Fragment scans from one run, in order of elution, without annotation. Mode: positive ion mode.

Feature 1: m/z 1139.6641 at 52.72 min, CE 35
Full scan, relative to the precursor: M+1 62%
(1010.475, 49)|(1081.520, 999)|(1121.562, 390)

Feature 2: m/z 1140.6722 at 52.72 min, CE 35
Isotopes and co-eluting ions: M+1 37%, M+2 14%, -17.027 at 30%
(1081.656, 178)|(1082.531, 999)|(1122.558, 439)

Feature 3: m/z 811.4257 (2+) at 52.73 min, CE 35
(666.184, 135)|(680.237, 453)|(680.879, 106)|(723.066, 132)|(736.432, 213)|(737.048, 999)|(737.878, 59)|(788.520, 194)|(793.580, 65)|(1066.423, 62)|(1164.501, 51)|(1165.558, 162)|(1166.546, 47)|(1222.546, 63)

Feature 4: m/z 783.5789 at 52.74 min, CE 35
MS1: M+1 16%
(476.502, 280)|(502.430, 999)|(503.335, 926)|(505.585, 514)|(519.363, 349)|(520.483, 448)|(521.483, 405)|(643.471, 478)|(691.429, 190)|(720.636, 201)|(737.268, 210)|(741.387, 273)|(751.474, 237)|(764.955, 286)

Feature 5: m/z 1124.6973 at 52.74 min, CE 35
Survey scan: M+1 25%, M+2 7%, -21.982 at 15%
(995.528, 69)|(1065.559, 263)|(1066.583, 999)|(1067.697, 43)|(1105.784, 64)|(1106.648, 220)

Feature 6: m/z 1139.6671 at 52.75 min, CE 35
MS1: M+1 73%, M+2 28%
(1081.508, 999)|(1121.601, 387)

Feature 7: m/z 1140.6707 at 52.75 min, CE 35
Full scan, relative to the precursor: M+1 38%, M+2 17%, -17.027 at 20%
(1081.547, 668)|(1082.550, 999)|(1121.557, 251)|(1122.549, 400)

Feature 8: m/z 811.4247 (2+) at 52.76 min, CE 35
(666.142, 70)|(680.214, 404)|(680.947, 165)|(722.810, 91)|(728.134, 47)|(736.986, 999)|(788.520, 158)|(793.722, 83)|(1066.471, 48)|(1164.445, 55)|(1165.496, 157)|(1166.508, 47)|(1222.520, 66)

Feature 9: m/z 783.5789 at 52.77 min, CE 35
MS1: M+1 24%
(461.382, 400)|(471.360, 363)|(502.340, 690)|(503.461, 999)|(520.150, 646)|(521.511, 429)|(553.731, 245)|(554.705, 831)|(589.440, 276)|(600.551, 487)|(626.170, 283)|(641.276, 375)|(654.912, 240)|(765.005, 706)

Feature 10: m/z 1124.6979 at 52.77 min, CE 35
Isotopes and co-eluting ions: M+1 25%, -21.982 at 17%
(995.578, 75)|(1065.783, 379)|(1066.623, 999)|(1067.612, 50)|(1096.579, 41)|(1105.708, 64)|(1106.609, 256)

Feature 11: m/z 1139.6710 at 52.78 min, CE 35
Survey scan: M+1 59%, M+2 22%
(1010.437, 46)|(1081.528, 999)|(1082.614, 45)|(1121.548, 418)

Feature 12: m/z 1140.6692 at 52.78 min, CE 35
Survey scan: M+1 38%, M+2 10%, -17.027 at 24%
(1081.686, 369)|(1082.558, 999)|(1121.707, 119)|(1122.575, 417)

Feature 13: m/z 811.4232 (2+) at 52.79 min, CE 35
(666.365, 109)|(680.218, 383)|(680.962, 134)|(723.135, 82)|(736.952, 999)|(737.885, 59)|(788.517, 179)|(793.246, 46)|(794.130, 49)|(802.157, 49)|(1066.531, 64)|(1164.605, 67)|(1165.483, 147)|(1222.472, 64)

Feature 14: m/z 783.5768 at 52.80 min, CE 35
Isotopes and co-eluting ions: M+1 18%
(330.024, 132)|(431.239, 137)|(502.444, 158)|(503.349, 999)|(505.240, 188)|(519.077, 590)|(521.346, 166)|(527.320, 129)|(559.114, 646)|(600.299, 121)|(642.606, 238)|(756.735, 151)|(765.303, 202)|(773.911, 108)

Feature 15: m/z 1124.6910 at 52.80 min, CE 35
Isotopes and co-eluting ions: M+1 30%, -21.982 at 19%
(995.617, 51)|(1066.536, 999)|(1106.487, 229)

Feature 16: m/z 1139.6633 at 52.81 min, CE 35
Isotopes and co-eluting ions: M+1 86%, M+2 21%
(1010.510, 44)|(1081.518, 999)|(1082.537, 54)|(1121.579, 398)

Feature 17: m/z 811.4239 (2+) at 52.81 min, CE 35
(666.254, 113)|(680.180, 527)|(680.993, 192)|(722.847, 116)|(736.413, 257)|(737.026, 999)|(737.840, 66)|(788.481, 223)|(793.680, 107)|(1164.487, 71)|(1165.429, 186)|(1166.403, 57)|(1221.517, 45)|(1222.480, 81)

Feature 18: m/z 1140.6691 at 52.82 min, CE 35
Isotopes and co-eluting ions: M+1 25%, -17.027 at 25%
(1011.482, 42)|(1081.547, 285)|(1082.561, 999)|(1121.827, 130)|(1122.632, 348)

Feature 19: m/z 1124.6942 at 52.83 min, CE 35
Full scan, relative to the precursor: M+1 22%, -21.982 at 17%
(995.603, 71)|(1065.758, 257)|(1066.643, 999)|(1067.577, 42)|(1105.841, 64)|(1106.622, 242)

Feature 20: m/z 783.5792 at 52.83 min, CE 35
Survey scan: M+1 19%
(502.351, 866)|(503.404, 999)|(505.339, 360)|(519.223, 252)|(520.392, 768)|(521.260, 373)|(530.264, 353)|(553.762, 350)|(554.405, 387)|(615.176, 266)|(667.889, 241)|(760.231, 243)|(763.497, 253)|(765.076, 318)

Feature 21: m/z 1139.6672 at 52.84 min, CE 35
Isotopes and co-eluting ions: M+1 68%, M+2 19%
(1010.522, 45)|(1081.575, 999)|(1121.579, 390)

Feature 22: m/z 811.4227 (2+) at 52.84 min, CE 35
(666.182, 105)|(680.272, 399)|(681.149, 88)|(722.722, 77)|(723.431, 64)|(728.058, 56)|(736.444, 200)|(737.069, 999)|(788.509, 192)|(793.313, 65)|(794.004, 65)|(1066.437, 67)|(1164.508, 63)|(1165.511, 137)

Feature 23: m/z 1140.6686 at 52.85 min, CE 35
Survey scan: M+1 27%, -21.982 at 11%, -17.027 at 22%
(1081.583, 473)|(1082.581, 999)|(1121.569, 162)|(1122.554, 392)

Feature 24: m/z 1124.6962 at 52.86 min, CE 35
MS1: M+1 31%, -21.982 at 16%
(995.578, 69)|(1038.545, 43)|(1065.810, 194)|(1066.662, 999)|(1067.565, 63)|(1105.839, 47)|(1106.584, 252)

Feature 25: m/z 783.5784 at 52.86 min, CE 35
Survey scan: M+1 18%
(273.168, 209)|(310.160, 146)|(323.327, 188)|(502.238, 691)|(503.283, 714)|(505.541, 165)|(517.221, 151)|(520.505, 999)|(521.319, 398)|(599.403, 121)|(600.391, 246)|(724.402, 107)|(730.977, 119)|(765.837, 92)

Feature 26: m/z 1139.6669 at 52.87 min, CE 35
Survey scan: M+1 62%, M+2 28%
(1081.523, 999)|(1082.624, 57)|(1121.540, 377)

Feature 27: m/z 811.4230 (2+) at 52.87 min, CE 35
(666.269, 97)|(680.245, 388)|(681.042, 98)|(722.730, 75)|(723.433, 43)|(736.943, 999)|(788.514, 207)|(793.986, 63)|(1066.464, 59)|(1164.487, 59)|(1165.464, 129)|(1166.477, 52)|(1222.454, 57)

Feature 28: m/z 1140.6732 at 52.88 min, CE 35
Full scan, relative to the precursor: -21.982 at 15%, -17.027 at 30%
(1081.580, 794)|(1082.567, 999)|(1121.560, 267)|(1122.572, 422)

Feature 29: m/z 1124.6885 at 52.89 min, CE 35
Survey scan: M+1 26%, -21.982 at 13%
(995.651, 48)|(1066.507, 999)|(1106.508, 256)

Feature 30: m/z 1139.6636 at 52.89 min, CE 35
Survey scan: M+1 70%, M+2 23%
(1010.613, 42)|(1081.529, 999)|(1082.541, 46)|(1121.586, 375)

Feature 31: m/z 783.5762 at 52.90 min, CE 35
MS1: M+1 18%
(290.039, 271)|(499.739, 246)|(502.477, 999)|(503.447, 486)|(507.476, 173)|(519.599, 245)|(520.458, 212)|(554.117, 380)|(572.479, 461)|(642.265, 181)|(724.689, 200)|(761.663, 273)|(763.496, 186)|(765.552, 266)

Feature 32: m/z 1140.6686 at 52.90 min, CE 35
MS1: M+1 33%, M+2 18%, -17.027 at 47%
(1081.521, 624)|(1082.552, 999)|(1121.636, 225)|(1122.603, 400)

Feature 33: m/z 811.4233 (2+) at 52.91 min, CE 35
(666.246, 106)|(680.194, 413)|(680.880, 135)|(722.931, 142)|(736.903, 999)|(737.846, 62)|(788.501, 199)|(793.434, 61)|(794.110, 56)|(1066.413, 47)|(1164.463, 75)|(1165.506, 154)|(1166.499, 45)|(1222.550, 67)

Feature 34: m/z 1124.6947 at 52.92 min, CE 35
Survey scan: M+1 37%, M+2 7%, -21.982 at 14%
(995.511, 82)|(1066.056, 296)|(1066.662, 999)|(1067.584, 54)|(1106.616, 296)

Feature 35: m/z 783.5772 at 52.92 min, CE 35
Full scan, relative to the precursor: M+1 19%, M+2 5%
(362.416, 144)|(502.326, 548)|(503.462, 999)|(521.187, 662)|(526.532, 180)|(527.239, 339)|(553.264, 585)|(562.136, 202)|(671.341, 210)|(695.642, 157)|(737.002, 270)|(752.040, 133)|(765.731, 334)|(767.628, 157)

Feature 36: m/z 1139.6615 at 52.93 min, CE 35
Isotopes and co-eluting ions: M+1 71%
(1081.567, 999)|(1121.541, 393)

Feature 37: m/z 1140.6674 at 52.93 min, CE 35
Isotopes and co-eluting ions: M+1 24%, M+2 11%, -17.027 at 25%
(1011.598, 43)|(1081.537, 647)|(1082.553, 999)|(1121.636, 237)|(1122.604, 420)

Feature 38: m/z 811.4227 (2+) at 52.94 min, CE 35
(666.298, 112)|(680.016, 218)|(680.628, 429)|(722.894, 174)|(736.818, 999)|(737.517, 260)|(788.355, 160)|(789.100, 88)|(793.321, 65)|(1066.545, 62)|(1164.563, 62)|(1165.512, 195)|(1166.604, 59)|(1222.458, 84)

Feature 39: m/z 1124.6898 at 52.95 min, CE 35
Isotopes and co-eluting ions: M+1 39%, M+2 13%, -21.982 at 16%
(995.568, 74)|(1065.665, 279)|(1066.594, 999)|(1105.812, 63)|(1106.639, 250)

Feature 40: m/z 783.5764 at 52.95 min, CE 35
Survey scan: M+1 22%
(453.676, 150)|(502.502, 999)|(503.380, 529)|(504.492, 175)|(509.560, 249)|(519.766, 202)|(520.512, 835)|(521.480, 150)|(554.066, 293)|(571.800, 147)|(654.551, 204)|(669.570, 142)|(697.820, 143)|(765.613, 293)

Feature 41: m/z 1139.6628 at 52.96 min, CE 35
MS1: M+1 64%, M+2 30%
(1010.479, 40)|(1081.508, 999)|(1121.574, 397)

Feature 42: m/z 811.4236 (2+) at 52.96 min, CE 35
(666.255, 123)|(680.256, 528)|(680.988, 157)|(723.025, 182)|(736.757, 999)|(737.454, 302)|(788.477, 207)|(793.614, 116)|(1065.423, 51)|(1066.462, 88)|(1164.423, 78)|(1165.489, 154)|(1166.474, 56)|(1222.495, 75)

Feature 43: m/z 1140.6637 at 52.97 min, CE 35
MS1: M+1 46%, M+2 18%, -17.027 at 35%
(1011.563, 47)|(1081.604, 748)|(1082.567, 999)|(1121.605, 306)|(1122.566, 398)

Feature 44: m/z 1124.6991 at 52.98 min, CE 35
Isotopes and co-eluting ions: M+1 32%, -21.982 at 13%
(995.427, 75)|(1066.506, 999)|(1106.568, 233)

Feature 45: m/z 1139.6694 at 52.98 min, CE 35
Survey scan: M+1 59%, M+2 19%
(1081.527, 999)|(1082.532, 60)|(1121.568, 393)

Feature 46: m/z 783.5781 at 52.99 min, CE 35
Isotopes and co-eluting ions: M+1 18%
(317.296, 161)|(375.316, 249)|(471.243, 151)|(502.449, 818)|(503.476, 714)|(520.402, 999)|(554.141, 636)|(559.073, 460)|(600.054, 281)|(621.093, 162)|(693.273, 183)|(699.324, 184)|(764.380, 152)|(765.530, 277)

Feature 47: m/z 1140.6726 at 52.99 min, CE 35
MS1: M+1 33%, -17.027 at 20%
(1081.562, 577)|(1082.560, 999)|(1121.543, 202)|(1122.565, 379)

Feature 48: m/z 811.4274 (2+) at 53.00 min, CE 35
(666.219, 121)|(680.235, 415)|(680.993, 135)|(722.946, 138)|(728.100, 48)|(736.898, 999)|(737.901, 57)|(788.521, 186)|(793.666, 89)|(1065.443, 49)|(1066.505, 59)|(1164.484, 68)|(1165.469, 136)|(1222.526, 73)

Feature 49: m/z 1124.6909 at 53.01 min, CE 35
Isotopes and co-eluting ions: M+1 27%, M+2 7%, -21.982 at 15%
(995.562, 73)|(1065.771, 351)|(1066.637, 999)|(1105.784, 80)|(1106.626, 260)

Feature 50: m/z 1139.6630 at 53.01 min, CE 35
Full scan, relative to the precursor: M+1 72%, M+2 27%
(1081.561, 999)|(1121.565, 418)

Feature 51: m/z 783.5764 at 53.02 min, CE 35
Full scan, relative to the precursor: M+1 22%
(478.433, 257)|(486.962, 415)|(499.399, 536)|(503.451, 585)|(520.409, 763)|(521.517, 999)|(554.109, 542)|(587.527, 315)|(599.596, 385)|(665.460, 331)|(743.226, 452)|(763.457, 486)|(765.346, 549)|(774.789, 825)

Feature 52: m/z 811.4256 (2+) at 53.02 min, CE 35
(666.213, 133)|(680.392, 561)|(723.001, 204)|(728.472, 52)|(736.767, 999)|(737.477, 321)|(788.287, 160)|(788.960, 121)|(793.640, 117)|(1066.396, 63)|(1164.539, 100)|(1165.488, 179)|(1166.412, 73)|(1222.552, 104)

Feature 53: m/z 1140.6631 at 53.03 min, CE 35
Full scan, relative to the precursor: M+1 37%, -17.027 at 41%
(1011.457, 42)|(1081.537, 793)|(1082.557, 999)|(1121.609, 314)|(1122.596, 427)

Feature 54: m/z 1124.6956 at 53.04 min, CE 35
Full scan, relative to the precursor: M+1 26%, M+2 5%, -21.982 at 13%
(995.554, 77)|(1038.642, 46)|(1065.736, 437)|(1066.631, 999)|(1067.665, 47)|(1096.662, 41)|(1105.692, 75)|(1106.621, 247)

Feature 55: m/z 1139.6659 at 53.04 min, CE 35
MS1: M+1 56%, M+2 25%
(1010.515, 40)|(1081.531, 999)|(1121.542, 375)

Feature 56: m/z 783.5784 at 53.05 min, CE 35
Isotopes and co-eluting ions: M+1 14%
(502.440, 999)|(503.196, 445)|(519.960, 942)|(520.577, 304)|(521.224, 213)|(558.942, 171)|(559.575, 529)|(608.461, 430)|(615.412, 341)|(621.032, 198)|(708.937, 281)|(756.695, 160)|(764.890, 222)|(775.232, 204)

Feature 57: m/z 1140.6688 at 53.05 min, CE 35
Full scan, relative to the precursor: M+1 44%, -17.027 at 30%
(1011.511, 45)|(1081.581, 450)|(1082.553, 999)|(1121.581, 172)|(1122.568, 411)

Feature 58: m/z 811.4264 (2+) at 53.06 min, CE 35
(666.205, 147)|(680.244, 446)|(680.984, 128)|(722.948, 157)|(736.908, 999)|(737.932, 65)|(788.485, 229)|(793.650, 98)|(802.156, 53)|(1066.476, 48)|(1164.471, 91)|(1165.480, 153)|(1166.511, 54)|(1222.480, 61)

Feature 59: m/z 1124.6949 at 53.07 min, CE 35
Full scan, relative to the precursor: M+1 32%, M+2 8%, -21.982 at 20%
(995.669, 57)|(1065.587, 190)|(1066.592, 999)|(1067.675, 48)|(1105.746, 47)|(1106.598, 242)

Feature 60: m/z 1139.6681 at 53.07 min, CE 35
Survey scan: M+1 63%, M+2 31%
(1081.562, 999)|(1121.543, 404)

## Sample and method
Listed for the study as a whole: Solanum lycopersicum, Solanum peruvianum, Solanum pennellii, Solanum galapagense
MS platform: LTQ-FT (Thermo Fisher Scientific)
Sample: organism: Solanum habrochaites; tissue: fruit; cultivar: LA1777
Dataset: Comparison of fruit metabolites among tomato varieties 2
